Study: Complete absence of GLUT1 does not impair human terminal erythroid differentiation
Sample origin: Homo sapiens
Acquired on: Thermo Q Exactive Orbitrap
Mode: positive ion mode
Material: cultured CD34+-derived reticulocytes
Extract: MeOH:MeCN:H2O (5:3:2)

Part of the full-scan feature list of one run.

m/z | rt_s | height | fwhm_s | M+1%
103.0871 | 153 | 1.2e4 | 9 | -
181.1446 | 153 | 1.2e4 | 7 | -
98.0480 | 153 | 1.0e4 | 9 | -
130.0975 | 153 | 9.7e3 | 4 | -
121.0762 | 153 | 9.5e3 | 7 | -
74.0483 | 153 | 9.2e3 | 18 | -
106.0404 | 153 | 8.7e3 | 8 | -
166.1338 | 153 | 8.7e3 | 6 | -
196.1556 | 153 | 7.9e3 | 2 | -
111.0921 | 153 | 1.8e5 | 8 | 8
126.1027 | 153 | 1.5e5 | 8 | 9
112.0873 | 153 | 1.4e5 | 9 | -
111.0206 | 153 | 1.4e5 | 4 | -
110.0717 | 153 | 9.4e4 | 12 | -
136.0869 | 153 | 9.0e4 | 11 | 8
128.1183 | 153 | 8.3e4 | 8 | -
153.1134 | 153 | 7.1e4 | 8 | -
112.0183 | 153 | 5.9e4 | 3 | -
138.0662 | 153 | 5.6e4 | 15 | -
113.1077 | 153 | 5.5e4 | 10 | -
74.0609 | 153 | 5.2e4 | 54 | -
109.0764 | 153 | 4.8e4 | 20 | -
139.9879 | 153 | 4.5e4 | 37 | -
138.1025 | 153 | 4.4e4 | 8 | -
135.0791 | 153 | 3.8e4 | 9 | -
152.0818 | 153 | 3.7e4 | 16 | -
72.0816 | 153 | 2.9e4 | 10 | -
134.0713 | 153 | 2.9e4 | 39 | -
336.3256 | 153 | 2.9e4 | 3 | -
150.1026 | 153 | 2.8e4 | 9 | -
107.0608 | 153 | 2.7e4 | 10 | -
152.1182 | 153 | 2.5e4 | 7 | -
125.1075 | 153 | 2.5e4 | 8 | -
99.5128 | 153 | 2.5e4 | 4 | -
84.0563 | 153 | 2.4e4 | 7 | -
87.0560 | 153 | 2.1e4 | 20 | -
115.0505 | 153 | 2.0e4 | 8 | -
131.5336 | 153 | 1.8e4 | 4 | -
194.1400 | 153 | 1.7e4 | 8 | -
165.0771 | 153 | 1.7e4 | 17 | -
376.3183 | 153 | 1.6e4 | 3 | -
86.0607 | 153 | 1.5e4 | 37 | -
184.9855 | 153 | 1.5e4 | 4 | -
90.5076 | 153 | 1.4e4 | 5 | -
97.0640 | 153 | 1.2e4 | 28 | -
129.0660 | 153 | 1.2e4 | 22 | -
114.0665 | 153 | 1.1e4 | 25 | -
178.1086 | 153 | 1.1e4 | 11 | -
139.0977 | 153 | 1.0e4 | 8 | -
113.0171 | 153 | 1.0e4 | 2 | -
122.0715 | 154 | 1.9e5 | 9 | 7
163.0977 | 154 | 1.6e5 | 14 | 9
752.5577 | 154 | 1.6e5 | 41 | 48
124.0507 | 154 | 6.9e4 | 20 | -
137.0821 | 154 | 6.7e4 | 11 | -
161.0821 | 154 | 5.0e4 | 11 | -
120.0559 | 154 | 4.7e4 | 26 | -
155.1290 | 154 | 4.2e4 | 9 | -
148.0868 | 154 | 3.9e4 | 11 | -
82.9456 | 154 | 3.9e4 | 52 | -
121.0637 | 154 | 3.6e4 | 8 | -
382.2713 | 154 | 3.4e4 | 20 | 26
149.0822 | 154 | 3.2e4 | 8 | -
507.3208 | 154 | 3.1e4 | 4 | 31
108.0560 | 154 | 2.9e4 | 9 | -
175.0979 | 154 | 2.7e4 | 10 | -
552.3289 | 154 | 2.5e4 | 3 | -
160.0743 | 154 | 2.5e4 | 11 | -
154.0974 | 154 | 2.4e4 | 20 | -
197.1032 | 154 | 2.4e4 | 11 | -
135.0665 | 154 | 2.2e4 | 26 | -
689.5583 | 154 | 2.2e4 | 34 | -
177.1134 | 154 | 1.8e4 | 13 | -
177.0770 | 154 | 1.7e4 | 28 | -
202.1086 | 154 | 1.6e4 | 10 | -
206.1400 | 154 | 1.4e4 | 53 | -
192.1242 | 154 | 1.3e4 | 26 | -
153.0895 | 154 | 1.2e4 | 9 | -
150.0662 | 154 | 1.1e4 | 17 | -
193.1083 | 154 | 1.1e4 | 7 | -
123.0667 | 154 | 1.1e4 | 8 | -
794.5303 | 154 | 1.0e4 | 24 | -
156.0767 | 154 | 9.7e3 | 12 | -
159.0665 | 154 | 9.5e3 | 7 | -
100.5105 | 154 | 9.2e3 | 5 | -
213.1462 | 154 | 8.4e3 | 12 | -
127.1231 | 154 | 7.8e3 | 3 | -
248.1634 | 154 | 7.2e3 | 9 | -
771.6069 | 154 | 6.5e3 | 5 | -
454.2923 | 154 | 5.2e4 | 4 | -
476.2743 | 154 | 1.3e4 | 4 | -
782.6009 | 154 | 1.2e4 | 19 | -
394.2714 | 154 | 1.0e4 | 18 | -
180.1242 | 154 | 9.1e3 | 9 | -
795.5717 | 154 | 7.8e3 | 4 | -
164.1182 | 154 | 7.0e3 | 6 | -
774.5378 | 155 | 4.5e4 | 40 | 54
772.5479 | 155 | 1.9e4 | 24 | -
397.3823 | 155 | 1.7e4 | 3 | -
799.5414 | 155 | 7.4e3 | 9 | -
267.1853 | 155 | 7.3e3 | 13 | -
297.2397 | 155 | 1.1e5 | 3 | 19
341.3159 | 155 | 5.7e4 | 2 | -
363.2978 | 155 | 5.1e4 | 2 | -
275.2578 | 155 | 3.5e4 | 3 | -
352.3205 | 155 | 2.2e4 | 3 | -
374.3025 | 155 | 1.7e4 | 2 | -
383.3304 | 155 | 1.1e4 | 4 | -
414.2691 | 155 | 7.6e3 | 5 | -
206.0667 | 155 | 6.9e3 | 4 | -
833.6468 | 155 | 6.8e3 | 6 | -
254.1568 | 156 | 6.8e3 | 9 | -
73.0656 | 156 | 1.4e5 | 2 | -
282.1359 | 156 | 9.3e4 | 4 | 38
105.0452 | 156 | 1.0e4 | 16 | -
315.1671 | 156 | 8.3e3 | 9 | -
563.2647 | 157 | 5.9e4 | 4 | 37
300.2893 | 157 | 4.0e4 | 2 | -
96.0688 | 157 | 3.1e4 | 14 | -
112.0509 | 157 | 2.7e4 | 25 | -
480.3080 | 157 | 2.5e4 | 6 | 29
658.5092 | 157 | 2.3e4 | 4 | 46
112.0635 | 157 | 1.7e4 | 15 | -
184.8888 | 157 | 1.5e4 | 23 | -
94.0531 | 157 | 1.2e4 | 15 | -
702.5349 | 157 | 1.2e4 | 7 | -
663.4647 | 157 | 1.0e4 | 4 | -
185.0766 | 157 | 1.0e4 | 32 | -
89.0716 | 157 | 7.5e3 | 12 | -
142.0611 | 157 | 6.9e3 | 3 | -
800.5470 | 157 | 6.3e3 | 3 | -
200.0930 | 157 | 1.6e4 | 35 | -
101.0351 | 157 | 1.1e4 | 12 | -
174.0899 | 157 | 1.0e4 | 7 | -
502.2905 | 157 | 9.4e3 | 5 | -
139.0501 | 157 | 8.1e3 | 6 | -
215.0889 | 157 | 7.1e3 | 6 | -
614.4830 | 158 | 5.6e4 | 3 | 35
311.1260 | 158 | 1.3e4 | 6 | -
570.4570 | 158 | 8.5e4 | 4 | 35
575.4123 | 158 | 3.8e4 | 4 | 33
619.4384 | 158 | 2.5e4 | 4 | -
390.3128 | 158 | 2.4e4 | 3 | -
412.2947 | 158 | 1.6e4 | 2 | -
802.5334 | 158 | 1.2e4 | 17 | 54
771.6059 | 158 | 7.9e3 | 3 | -
389.1114 | 158 | 6.5e3 | 8 | -
531.3864 | 159 | 6.0e4 | 4 | 33
326.3050 | 159 | 3.8e4 | 3 | -
482.4047 | 159 | 2.0e5 | 4 | 30
526.4309 | 159 | 1.5e5 | 4 | 35
487.3601 | 159 | 1.4e5 | 4 | 25
510.4361 | 159 | 3.8e4 | 4 | 32
520.3393 | 159 | 2.4e4 | 5 | -
554.4620 | 159 | 1.2e4 | 3 | -
224.1280 | 159 | 1.2e4 | 50 | -
882.4914 | 159 | 8.8e3 | 4 | -
503.3340 | 159 | 7.0e3 | 2 | -
690.5059 | 159 | 6.9e3 | 4 | -
742.5720 | 159 | 6.5e3 | 5 | -
438.3785 | 160 | 2.1e5 | 4 | 28
466.4099 | 160 | 5.9e4 | 4 | 25
195.1226 | 160 | 5.6e4 | 4 | -
162.9069 | 160 | 3.4e4 | 46 | -
465.3774 | 160 | 1.7e4 | 6 | -
544.3394 | 160 | 1.7e4 | 4 | -
239.1488 | 160 | 1.4e4 | 3 | -
802.5681 | 160 | 1.4e4 | 42 | -
797.5257 | 160 | 9.5e3 | 26 | -
200.9722 | 160 | 8.7e3 | 22 | -
425.2868 | 160 | 1.8e4 | 3 | -
130.0499 | 160 | 8.6e3 | 41 | -
422.3835 | 161 | 1.1e5 | 4 | 26
378.3574 | 161 | 1.0e5 | 4 | 27
151.0964 | 161 | 7.6e4 | 4 | -
334.3311 | 161 | 3.0e4 | 4 | -
575.4777 | 161 | 2.6e4 | 4 | 44
421.3518 | 161 | 2.2e4 | 4 | -
96.9223 | 161 | 1.2e4 | 39 | -
597.4596 | 161 | 1.0e4 | 3 | -
111.5223 | 161 | 8.1e3 | 15 | -
394.3524 | 161 | 2.4e5 | 4 | 21
223.0635 | 161 | 2.1e5 | 3 | -
311.2553 | 161 | 1.2e5 | 4 | 19
537.1490 | 161 | 1.2e5 | 2 | 45
355.0696 | 161 | 1.2e5 | 2 | 23
575.1047 | 161 | 1.1e5 | 2 | 50
377.3258 | 161 | 9.6e4 | 4 | 24
350.3261 | 161 | 9.2e4 | 4 | 23
519.1386 | 161 | 8.1e4 | 2 | 44
333.2995 | 161 | 5.0e4 | 4 | 22
532.3395 | 161 | 3.9e4 | 4 | 32
248.0588 | 161 | 3.0e4 | 2 | -
149.0449 | 161 | 2.9e4 | 2 | -
224.0626 | 161 | 2.8e4 | 3 | -
281.0510 | 161 | 2.6e4 | 3 | -
445.1196 | 161 | 2.4e4 | 3 | -
225.0603 | 161 | 2.3e4 | 2 | -
368.4247 | 161 | 1.8e4 | 14 | -
107.0707 | 161 | 1.8e4 | 4 | -
